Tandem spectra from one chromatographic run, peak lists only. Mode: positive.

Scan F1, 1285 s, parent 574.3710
strong (>30%): 574.370
weak (<5%): 89.061 311.295 337.311 338.315 539.347 539.852 571.867 572.369

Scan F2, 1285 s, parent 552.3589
strong (>30%): 552.357
weak (<5%): 337.311 338.315 549.854 550.355 550.632

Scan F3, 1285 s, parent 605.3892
strong (>30%): 605.390
medium (5-30%): 158.965 311.296 574.371 574.873
weak (<5%): 90.977 129.988 226.953 265.964 312.300 571.370 571.869

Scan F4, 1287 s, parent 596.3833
strong (>30%): 596.384
medium (5-30%): 561.361 593.880
weak (<5%): 226.953 337.312 561.865 562.366 594.382 594.880

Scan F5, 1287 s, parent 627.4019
strong (>30%): 627.403
medium (5-30%): 311.295 596.384 596.885

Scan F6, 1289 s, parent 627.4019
strong (>30%): 627.403
medium (5-30%): 596.383 596.885
weak (<5%): 226.952 311.296

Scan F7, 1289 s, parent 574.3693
strong (>30%): 574.370
weak (<5%): 90.977 337.312 571.864 572.368

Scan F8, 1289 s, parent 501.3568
strong (>30%): 90.977 226.953 501.357
medium (5-30%): 158.965
weak (<5%): 227.956

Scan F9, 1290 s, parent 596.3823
strong (>30%): 596.383
weak (<5%): 226.952 337.311

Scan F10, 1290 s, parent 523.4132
strong (>30%): 523.413
medium (5-30%): 505.406

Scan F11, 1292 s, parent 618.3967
strong (>30%): 618.397
weak (<5%): 226.952 337.312 583.375 583.880 616.399

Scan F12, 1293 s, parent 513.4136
strong (>30%): 513.414
medium (5-30%): 226.952 443.312

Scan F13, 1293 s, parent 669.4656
strong (>30%): 669.466
medium (5-30%): 226.952
weak (<5%): 90.977 309.279

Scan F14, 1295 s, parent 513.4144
strong (>30%): 513.414
weak (<5%): 226.952 242.927 443.311

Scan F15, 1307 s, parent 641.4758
strong (>30%): 641.476
medium (5-30%): 211.094 226.953 638.912 639.410 639.912

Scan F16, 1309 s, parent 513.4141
strong (>30%): 513.414
medium (5-30%): 226.952
weak (<5%): 242.925 243.943

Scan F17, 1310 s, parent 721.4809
strong (>30%): 721.481
medium (5-30%): 226.952
weak (<5%): 90.977 242.925 686.456 719.467

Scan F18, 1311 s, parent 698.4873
strong (>30%): 698.488
weak (<5%): 226.953 664.448 695.953 696.951

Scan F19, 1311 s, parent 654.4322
strong (>30%): 654.432
medium (5-30%): 226.952 651.939
weak (<5%): 90.977 619.411 652.439

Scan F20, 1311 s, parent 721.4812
strong (>30%): 721.481
weak (<5%): 90.977 226.953 685.450 719.466 719.967

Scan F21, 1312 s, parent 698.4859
strong (>30%): 698.487
weak (<5%): 226.953 664.443 695.968 696.464

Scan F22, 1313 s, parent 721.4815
strong (>30%): 721.482
weak (<5%): 90.977 226.953 719.464 719.964

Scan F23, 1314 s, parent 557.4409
strong (>30%): 557.440
medium (5-30%): 226.953

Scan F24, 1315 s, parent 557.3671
strong (>30%): 557.368 557.441

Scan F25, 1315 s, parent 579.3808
strong (>30%): 579.381

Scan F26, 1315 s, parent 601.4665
strong (>30%): 601.466
medium (5-30%): 226.954

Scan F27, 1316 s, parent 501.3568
strong (>30%): 226.953 501.357
medium (5-30%): 90.977 158.965
weak (<5%): 499.340

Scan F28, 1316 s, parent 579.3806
strong (>30%): 579.381
weak (<5%): 171.139 309.280

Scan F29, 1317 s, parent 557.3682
strong (>30%): 557.368
weak (<5%): 226.953

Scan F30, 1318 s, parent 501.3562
strong (>30%): 501.356
medium (5-30%): 90.977 158.965 226.953
weak (<5%): 499.339

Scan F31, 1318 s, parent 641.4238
strong (>30%): 641.425
weak (<5%): 171.139 226.952 309.279 639.404 639.913

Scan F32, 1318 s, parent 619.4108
strong (>30%): 619.412
weak (<5%): 171.139 309.280

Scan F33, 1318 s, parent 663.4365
strong (>30%): 663.438
weak (<5%): 90.977 309.281 457.364 632.417

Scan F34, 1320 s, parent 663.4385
strong (>30%): 663.438
weak (<5%): 226.952 309.279 457.365 458.367 661.417

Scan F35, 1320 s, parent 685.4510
strong (>30%): 685.450
weak (<5%): 226.953 309.282 653.930 683.438 683.936

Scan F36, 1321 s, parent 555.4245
strong (>30%): 555.424
medium (5-30%): 216.924 226.952

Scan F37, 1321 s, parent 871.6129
strong (>30%): 871.613
medium (5-30%): 90.977 226.952

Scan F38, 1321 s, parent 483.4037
strong (>30%): 483.403
medium (5-30%): 481.350

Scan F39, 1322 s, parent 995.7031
strong (>30%): 995.702
medium (5-30%): 226.952 993.685
weak (<5%): 90.977

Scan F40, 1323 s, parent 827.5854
strong (>30%): 827.585
medium (5-30%): 90.977 226.953

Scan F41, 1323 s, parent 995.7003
strong (>30%): 993.687 995.701
medium (5-30%): 90.977 226.952

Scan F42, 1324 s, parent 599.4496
strong (>30%): 599.450
medium (5-30%): 226.952 597.396 597.897
weak (<5%): 90.978 596.892

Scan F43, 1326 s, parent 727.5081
strong (>30%): 727.508
medium (5-30%): 725.453 725.955
weak (<5%): 90.977 226.952 309.279

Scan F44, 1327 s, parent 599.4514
strong (>30%): 599.451
medium (5-30%): 226.953 597.397 597.900
weak (<5%): 596.892

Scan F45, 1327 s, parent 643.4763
strong (>30%): 643.476
medium (5-30%): 640.918 641.422 641.925
weak (<5%): 90.976 226.953 371.291

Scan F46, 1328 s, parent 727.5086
strong (>30%): 727.509
weak (<5%): 226.953 725.459 725.953

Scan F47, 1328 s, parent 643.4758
strong (>30%): 643.476
medium (5-30%): 640.919 641.422 641.925
weak (<5%): 90.977 226.951 371.290

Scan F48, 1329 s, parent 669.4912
strong (>30%): 669.492
medium (5-30%): 90.977 226.952

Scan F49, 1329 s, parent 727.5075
strong (>30%): 727.508
weak (<5%): 226.953 309.279 725.459

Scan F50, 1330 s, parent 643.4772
strong (>30%): 643.476
medium (5-30%): 640.919 641.422 641.925
weak (<5%): 226.952 371.291 610.404 610.906

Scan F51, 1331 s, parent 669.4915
strong (>30%): 669.492
medium (5-30%): 90.977 158.965 226.954 667.490

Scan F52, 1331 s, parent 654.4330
strong (>30%): 654.432
medium (5-30%): 226.953
weak (<5%): 620.419 651.938

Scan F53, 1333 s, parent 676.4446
strong (>30%): 676.444
medium (5-30%): 226.952 265.963 270.979 642.431
weak (<5%): 90.977 640.414 642.933

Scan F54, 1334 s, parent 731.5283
strong (>30%): 731.529
medium (5-30%): 728.972 729.475
weak (<5%): 226.953 698.457 698.961 729.012 729.980

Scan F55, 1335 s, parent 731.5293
strong (>30%): 731.529
weak (<5%): 226.952 698.459 728.969 729.015 729.474 729.978

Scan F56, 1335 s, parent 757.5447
strong (>30%): 757.545
medium (5-30%): 226.953

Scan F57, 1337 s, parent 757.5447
strong (>30%): 757.545
weak (<5%): 226.951

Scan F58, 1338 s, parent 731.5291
strong (>30%): 731.530
weak (<5%): 226.952 699.473 728.972 729.475 729.977

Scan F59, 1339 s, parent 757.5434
strong (>30%): 757.544
medium (5-30%): 226.952

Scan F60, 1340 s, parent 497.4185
strong (>30%): 497.418
medium (5-30%): 90.977 158.965 226.952
weak (<5%): 495.404

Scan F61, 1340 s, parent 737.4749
strong (>30%): 737.475
medium (5-30%): 226.953 735.463 735.529
weak (<5%): 90.977

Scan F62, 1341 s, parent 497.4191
strong (>30%): 497.418
medium (5-30%): 90.977 158.965 226.952
weak (<5%): 495.401

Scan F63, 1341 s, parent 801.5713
strong (>30%): 801.570
weak (<5%): 90.976 226.952

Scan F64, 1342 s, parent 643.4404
strong (>30%): 643.439
medium (5-30%): 641.423 641.924
weak (<5%): 309.280 611.415

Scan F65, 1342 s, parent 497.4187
strong (>30%): 497.418
medium (5-30%): 90.977 158.965 226.952
weak (<5%): 227.955 495.402

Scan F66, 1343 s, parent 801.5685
strong (>30%): 801.572
medium (5-30%): 226.953
weak (<5%): 90.977

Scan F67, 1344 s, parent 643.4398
strong (>30%): 643.439
medium (5-30%): 611.414 641.425 641.925
weak (<5%): 610.406 611.915 641.494

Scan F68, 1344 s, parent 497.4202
strong (>30%): 497.419
medium (5-30%): 90.977 158.965 226.953
weak (<5%): 495.401

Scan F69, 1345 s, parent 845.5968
strong (>30%): 845.598
medium (5-30%): 226.952
weak (<5%): 90.977 233.078 643.434 775.556 776.555

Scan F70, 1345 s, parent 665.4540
strong (>30%): 665.453
medium (5-30%): 226.953 633.426 663.440 663.465 663.942
weak (<5%): 632.921 633.929 662.931

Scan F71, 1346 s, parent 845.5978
strong (>30%): 845.597
weak (<5%): 90.977 226.952 233.076 643.434 775.557

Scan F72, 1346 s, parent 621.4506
strong (>30%): 621.449
medium (5-30%): 226.953 619.439 619.917
weak (<5%): 211.094

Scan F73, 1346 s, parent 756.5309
strong (>30%): 756.531
weak (<5%): 226.953

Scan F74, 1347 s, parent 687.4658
strong (>30%): 687.466
medium (5-30%): 655.441 655.942 685.450 685.950
weak (<5%): 226.952 654.432 654.933

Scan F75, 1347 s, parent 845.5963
strong (>30%): 845.597
weak (<5%): 90.977 226.953 233.077 507.279 643.433 644.437 779.405

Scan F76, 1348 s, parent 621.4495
strong (>30%): 619.440 621.449
medium (5-30%): 211.096 226.951 589.403 589.905 619.913

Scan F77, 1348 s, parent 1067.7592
strong (>30%): 1067.758
medium (5-30%): 1065.742
weak (<5%): 90.977 226.952 771.524 843.545

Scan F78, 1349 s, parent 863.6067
strong (>30%): 863.608
weak (<5%): 90.977 226.953 861.568

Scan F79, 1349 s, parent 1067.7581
strong (>30%): 1067.758
medium (5-30%): 1065.744
weak (<5%): 90.977 226.953 771.523 785.500 786.505 843.543 844.546

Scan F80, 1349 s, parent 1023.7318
strong (>30%): 1023.733
medium (5-30%): 1021.719
weak (<5%): 226.953 430.915 728.500 799.520

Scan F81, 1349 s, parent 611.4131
strong (>30%): 611.414
weak (<5%): 270.978 609.399

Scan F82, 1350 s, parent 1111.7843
strong (>30%): 1111.785
medium (5-30%): 158.964 226.952
weak (<5%): 90.977 430.916 498.901 566.890 815.551 829.527 887.569 888.575 1109.770

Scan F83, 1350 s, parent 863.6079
strong (>30%): 863.607
weak (<5%): 90.977 226.952 551.304 861.576

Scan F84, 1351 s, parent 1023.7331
strong (>30%): 1023.732
weak (<5%): 90.977 226.951 727.497 799.516 1021.716

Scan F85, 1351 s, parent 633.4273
strong (>30%): 633.426
medium (5-30%): 90.977 226.952
weak (<5%): 158.965 227.955 294.940 309.280 362.927 430.914

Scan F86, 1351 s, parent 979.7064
strong (>30%): 979.706
medium (5-30%): 977.690
weak (<5%): 90.977 226.951

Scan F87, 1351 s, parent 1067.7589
strong (>30%): 1067.759
weak (<5%): 226.951 771.523 772.525 785.502 843.544 1065.745

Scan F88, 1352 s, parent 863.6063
strong (>30%): 863.607
weak (<5%): 90.977 226.952 551.306

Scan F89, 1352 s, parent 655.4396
strong (>30%): 655.440
weak (<5%): 226.952 309.280 620.417

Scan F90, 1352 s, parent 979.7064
strong (>30%): 979.705
weak (<5%): 90.977 158.964 226.951 755.486 977.688

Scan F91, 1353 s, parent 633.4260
strong (>30%): 633.427
medium (5-30%): 90.977 226.952 362.928
weak (<5%): 158.964 294.939 309.280 430.914 599.413 631.437

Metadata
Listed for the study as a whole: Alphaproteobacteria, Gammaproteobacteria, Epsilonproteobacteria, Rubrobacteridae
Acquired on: maXis
Study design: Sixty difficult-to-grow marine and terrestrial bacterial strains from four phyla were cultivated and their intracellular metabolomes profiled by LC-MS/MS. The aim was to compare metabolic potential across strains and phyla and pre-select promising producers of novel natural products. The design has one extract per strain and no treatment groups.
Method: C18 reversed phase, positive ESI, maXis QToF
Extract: acetone extract of biomass
Material: bacterial cells
Title: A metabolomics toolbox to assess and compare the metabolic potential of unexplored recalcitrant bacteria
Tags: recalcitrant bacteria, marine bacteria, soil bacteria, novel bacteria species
